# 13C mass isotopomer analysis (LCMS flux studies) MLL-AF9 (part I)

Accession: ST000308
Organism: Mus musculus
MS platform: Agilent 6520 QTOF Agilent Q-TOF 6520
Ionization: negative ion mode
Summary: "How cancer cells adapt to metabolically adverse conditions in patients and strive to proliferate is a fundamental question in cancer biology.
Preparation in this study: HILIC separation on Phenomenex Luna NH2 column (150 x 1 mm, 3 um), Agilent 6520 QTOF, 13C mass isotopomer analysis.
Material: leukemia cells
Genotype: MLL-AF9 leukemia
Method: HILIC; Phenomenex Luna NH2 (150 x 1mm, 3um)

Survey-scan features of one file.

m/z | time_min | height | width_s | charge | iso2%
316.979 | 15.68 | 7.0e3 | 9 | 1 | 35
198.998 | 15.68 | 6.2e3 | 12 | - | -
322.043 | 15.72 | 7.3e4 | 6 | - | -
373.099 | 15.73 | 2.4e4 | 7 | 1 | -
323.028 | 15.80 | 3.2e5 | 9 | 1 | 3
401.005 | 15.82 | 2.1e4 | 8 | 1 | 8
647.064 | 15.82 | 1.9e4 | 6 | 1 | 7
493.025 | 15.82 | 1.5e4 | 7 | 1 | 5
670.091 | 15.83 | 4.6e4 | 7 | 1 | 6
210.999 | 15.83 | 8.3e3 | 11 | 1 | -
516.052 | 15.85 | 1.5e4 | 8 | 1 | -
346.055 | 15.87 | 6.5e5 | 10 | 1 | 2
693.118 | 15.87 | 5.5e4 | 7 | 1 | 7
424.031 | 15.87 | 2.2e4 | 10 | 1 | 9
404.013 | 15.88 | 1.6e4 | 12 | 1 | 69
715.100 | 15.88 | 7.1e3 | 8 | 1 | -
236.023 | 15.95 | 9.5e3 | 7 | - | -
441.131 | 16.05 | 1.2e4 | 20 | - | -
250.038 | 16.08 | 1.9e4 | 10 | 1 | -
810.736 | 16.08 | 1.2e4 | 9 | 3 | -
588.074 | 16.08 | 9.8e3 | 8 | 1 | -
330.918 | 16.10 | 8.9e3 | 20 | - | -
258.920 | 16.12 | 2.6e4 | 21 | - | -
604.070 | 16.13 | 1.5e4 | 8 | 1 | 6
247.040 | 16.13 | 8.8e3 | 25 | 1 | -
257.924 | 16.13 | 6.3e3 | 20 | - | -
305.066 | 16.18 | 1.4e4 | 11 | 2 | -
611.144 | 16.22 | 9.1e4 | 10 | 1 | 14
168.989 | 16.27 | 8.3e3 | 19 | - | -
96.969 | 16.28 | 8.4e3 | 19 | - | -
558.063 | 16.33 | 1.0e4 | 28 | - | -
314.881 | 16.35 | 2.2e4 | 8 | - | -
254.911 | 16.35 | 1.8e4 | 13 | - | -
296.868 | 16.35 | 1.7e4 | 11 | - | -
194.944 | 16.35 | 1.2e4 | 14 | - | -
374.845 | 16.35 | 1.1e4 | 11 | 1 | 23
434.814 | 16.35 | 6.2e3 | 10 | 1 | 73
234.912 | 16.37 | 2.5e4 | 15 | 1 | -
216.926 | 16.37 | 9.6e3 | 16 | - | -
174.945 | 16.38 | 4.5e4 | 19 | - | -
236.902 | 16.38 | 2.5e4 | 11 | 1 | 6
252.922 | 16.38 | 1.3e4 | 14 | - | -
312.890 | 16.38 | 1.1e4 | 11 | 1 | -
334.878 | 16.38 | 8.5e3 | 11 | - | -
176.936 | 16.40 | 1.4e4 | 16 | - | -
134.893 | 16.43 | 2.2e4 | 15 | - | -
136.891 | 16.45 | 8.2e3 | 15 | - | -
991.488 | 16.50 | 2.9e4 | 9 | 1 | -
991.687 | 16.50 | 2.9e4 | 8 | - | -
991.887 | 16.50 | 2.1e4 | 9 | - | -
991.289 | 16.50 | 2.0e4 | 9 | 1 | -
826.072 | 16.50 | 1.4e4 | 7 | 1 | -
992.088 | 16.50 | 1.4e4 | 9 | 1 | -
825.905 | 16.50 | 1.1e4 | 7 | 3 | -
826.405 | 16.50 | 1.0e4 | 7 | - | -
991.087 | 16.50 | 7.5e3 | 8 | - | -
275.087 | 16.65 | 6.4e3 | 8 | - | -
247.054 | 16.67 | 2.9e4 | 7 | 1 | -
261.071 | 16.67 | 2.3e4 | 9 | 1 | -
229.044 | 16.68 | 1.5e4 | 9 | 1 | -
317.098 | 16.68 | 6.5e3 | 8 | - | -
362.049 | 16.73 | 1.1e5 | 9 | 1 | 3
303.082 | 16.75 | 1.2e4 | 7 | - | -
771.284 | 16.75 | 8.2e3 | 9 | 1 | 12
289.067 | 16.78 | 2.3e4 | 8 | 1 | -
271.056 | 16.78 | 1.4e4 | 8 | - | -
293.996 | 16.95 | 1.8e4 | 11 | - | -
129.018 | 16.95 | 9.7e3 | 10 | - | -
173.006 | 16.95 | 6.2e3 | 11 | - | -
191.019 | 16.97 | 2.6e5 | 9 | 1 | 2
294.992 | 16.97 | 7.4e4 | 10 | 1 | 7
347.039 | 16.97 | 6.0e4 | 9 | 1 | 3
111.008 | 16.97 | 1.9e4 | 10 | 1 | 3
348.041 | 16.98 | 7.3e3 | 11 | 1 | -
205.035 | 17.03 | 7.4e3 | 9 | - | -
204.032 | 17.07 | 2.1e4 | 9 | - | -
248.023 | 17.07 | 1.7e4 | 9 | - | -
126.055 | 17.07 | 9.6e3 | 10 | 1 | -
175.027 | 17.17 | 1.2e4 | 5 | - | -
441.131 | 17.17 | 7.8e3 | 77 | - | -
157.013 | 17.17 | 6.2e3 | 5 | - | -
257.923 | 17.25 | 6.4e3 | 47 | - | -
579.026 | 17.32 | 1.3e4 | 10 | 1 | 7
247.040 | 17.33 | 8.4e3 | 189 | 1 | -
248.972 | 17.55 | 1.1e4 | 129 | - | -
402.009 | 17.70 | 1.7e4 | 9 | - | -
168.990 | 17.73 | 1.0e4 | 9 | - | -
440.949 | 17.92 | 7.9e3 | 10 | 1 | 12
402.994 | 17.93 | 5.7e4 | 10 | 1 | 3
346.056 | 17.98 | 6.8e3 | 9 | - | -
426.021 | 18.00 | 2.4e5 | 10 | 1 | 3
463.977 | 18.00 | 2.4e4 | 10 | 1 | 10
499.952 | 18.00 | 1.7e4 | 11 | 1 | 40
537.909 | 18.00 | 7.9e3 | 10 | 1 | 55
462.066 | 18.65 | 2.9e4 | 10 | 1 | 5
500.021 | 18.65 | 9.4e3 | 9 | 1 | 14
376.942 | 18.68 | 1.4e4 | 12 | 1 | 13
338.988 | 18.70 | 4.3e4 | 11 | 1 | 5
376.945 | 18.70 | 1.5e4 | 8 | 1 | 12
442.015 | 18.78 | 1.3e4 | 10 | 1 | 4
505.987 | 18.85 | 7.9e4 | 13 | 1 | 5
426.020 | 18.85 | 1.0e4 | 12 | 1 | -
146.865 | 18.85 | 6.7e3 | 31 | - | -
144.868 | 18.85 | 6.2e3 | 28 | - | -
543.942 | 18.87 | 2.3e4 | 13 | 1 | 13
217.002 | 18.88 | 1.0e4 | 19 | - | -
482.960 | 18.92 | 1.4e4 | 13 | - | -
257.923 | 19.87 | 1.1e4 | 119 | - | -
259.920 | 20.03 | 7.8e3 | 124 | - | -
247.040 | 20.37 | 6.4e3 | 134 | - | -
996.012 | 20.85 | 1.4e4 | 4 | 1 | -
980.016 | 20.85 | 1.4e4 | 27 | 1 | 4
805.986 | 20.85 | 1.1e4 | 4 | 1 | -
276.930 | 22.07 | 7.4e3 | 382 | - | -
260.918 | 22.10 | 7.7e3 | 440 | - | -
330.917 | 22.22 | 1.5e4 | 448 | - | -
258.919 | 22.40 | 5.4e4 | 448 | - | -
332.914 | 22.75 | 7.6e3 | 442 | - | -
257.923 | 22.82 | 1.4e4 | 184 | - | -
259.919 | 23.03 | 1.0e4 | 379 | - | -
257.923 | 23.22 | 1.3e4 | 203 | - | -
312.906 | 23.47 | 1.2e4 | 392 | - | -
336.896 | 26.17 | 1.1e4 | 291 | - | -
172.956 | 26.27 | 3.0e4 | 292 | - | -
154.946 | 26.27 | 1.6e4 | 295 | - | -
208.933 | 26.30 | 9.2e3 | 351 | 1 | -
232.923 | 26.32 | 1.6e4 | 287 | - | -
235.180 | 26.70 | 2.3e4 | 10 | - | -
271.153 | 26.72 | 1.4e4 | 8 | - | -
514.670 | 26.78 | 8.0e3 | 8 | 2 | -
1030.354 | 26.78 | 7.2e3 | 8 | 1 | 24
59.014 | 26.82 | 2.7e4 | 12 | 1 | -
211.078 | 26.82 | 2.7e4 | 10 | 1 | 7
325.033 | 26.82 | 2.0e4 | 15 | 1 | 43
289.058 | 26.82 | 9.7e3 | 14 | 1 | -
271.100 | 26.83 | 5.2e4 | 10 | 1 | 6
93.034 | 26.83 | 1.4e4 | 10 | 1 | -
447.016 | 26.83 | 9.0e3 | 12 | 1 | 47
563.116 | 26.83 | 8.5e3 | 9 | 1 | 50
297.151 | 26.88 | 7.5e3 | 7 | 1 | -
399.051 | 26.90 | 3.1e4 | 15 | 1 | 51
311.167 | 26.95 | 2.1e4 | 8 | 1 | -
255.232 | 27.00 | 2.4e4 | 9 | 1 | -
325.184 | 27.02 | 1.3e4 | 8 | 1 | 10
285.098 | 27.03 | 1.5e5 | 9 | 1 | 10
345.116 | 27.03 | 3.8e4 | 9 | 1 | -
321.074 | 27.03 | 3.0e4 | 9 | 1 | 42
247.040 | 27.03 | 7.3e3 | 22 | - | -
459.018 | 27.05 | 1.4e4 | 12 | 1 | -
461.023 | 27.05 | 9.3e3 | 12 | 1 | -
473.070 | 27.08 | 1.4e4 | 10 | 1 | 57
339.199 | 27.08 | 7.7e3 | 8 | 1 | 11
519.109 | 27.18 | 3.0e5 | 17 | 1 | 49
283.263 | 27.20 | 6.9e3 | 16 | 1 | -
383.066 | 27.22 | 2.9e4 | 10 | 1 | 72
547.095 | 27.28 | 6.4e3 | 16 | - | -
533.036 | 27.30 | 1.3e4 | 15 | 1 | 69
395.092 | 27.32 | 2.1e4 | 12 | 1 | 51
999.518 | 27.32 | 7.6e3 | 12 | 2 | -
359.116 | 27.33 | 4.3e4 | 11 | 1 | 17
223.027 | 27.33 | 6.6e3 | 10 | 1 | 19
978.514 | 27.35 | 7.7e3 | 14 | 2 | -
579.075 | 27.40 | 7.5e4 | 16 | 1 | 55
543.099 | 27.40 | 2.4e4 | 14 | 1 | 40
957.509 | 27.40 | 6.7e3 | 13 | 2 | -
405.155 | 27.42 | 5.8e5 | 11 | 1 | 11
465.174 | 27.42 | 2.7e5 | 12 | 1 | 13
441.131 | 27.43 | 2.1e6 | 18 | 1 | 43
593.127 | 27.43 | 5.2e4 | 14 | 1 | 59
599.229 | 27.43 | 2.5e4 | 10 | 1 | 21
539.139 | 27.43 | 1.1e4 | 14 | 1 | 33
597.117 | 27.43 | 6.5e3 | 11 | - | -
653.093 | 27.58 | 5.1e4 | 17 | 1 | 69
455.058 | 27.58 | 1.5e4 | 9 | 1 | 59
258.920 | 27.58 | 1.1e4 | 24 | 1 | -
479.103 | 27.58 | 6.3e3 | 11 | 1 | -
247.040 | 27.60 | 8.4e3 | 55 | - | -
399.051 | 27.60 | 6.7e3 | 149 | - | -
647.464 | 27.62 | 1.2e4 | 141 | - | -
734.494 | 27.65 | 6.6e3 | 21 | - | -
469.110 | 27.67 | 1.5e4 | 13 | 1 | 53
433.135 | 27.67 | 7.3e3 | 12 | 1 | 28
738.506 | 27.70 | 7.2e3 | 108 | - | -
667.145 | 27.72 | 1.9e4 | 15 | 1 | 63
673.479 | 27.75 | 9.5e3 | 135 | - | -
760.511 | 27.77 | 1.0e5 | 24 | 1 | 12
515.149 | 27.80 | 1.8e5 | 16 | 1 | 48
479.172 | 27.80 | 3.5e4 | 15 | 1 | 17
871.568 | 27.83 | 7.1e3 | 53 | - | -
713.184 | 27.87 | 1.3e5 | 18 | 1 | 61
659.196 | 27.88 | 2.1e4 | 17 | 1 | 31
465.128 | 27.88 | 1.8e4 | 26 | 1 | -
810.527 | 27.92 | 8.5e4 | 40 | 1 | -
888.592 | 27.92 | 1.1e4 | 82 | - | -
727.113 | 27.93 | 1.0e4 | 26 | 1 | 70
836.541 | 27.93 | 6.4e3 | 51 | - | -
311.167 | 27.95 | 6.8e3 | 178 | - | -
887.564 | 27.97 | 1.9e4 | 69 | - | -
773.152 | 28.08 | 8.3e4 | 33 | 1 | 66
577.123 | 28.08 | 2.5e4 | 29 | 1 | 47
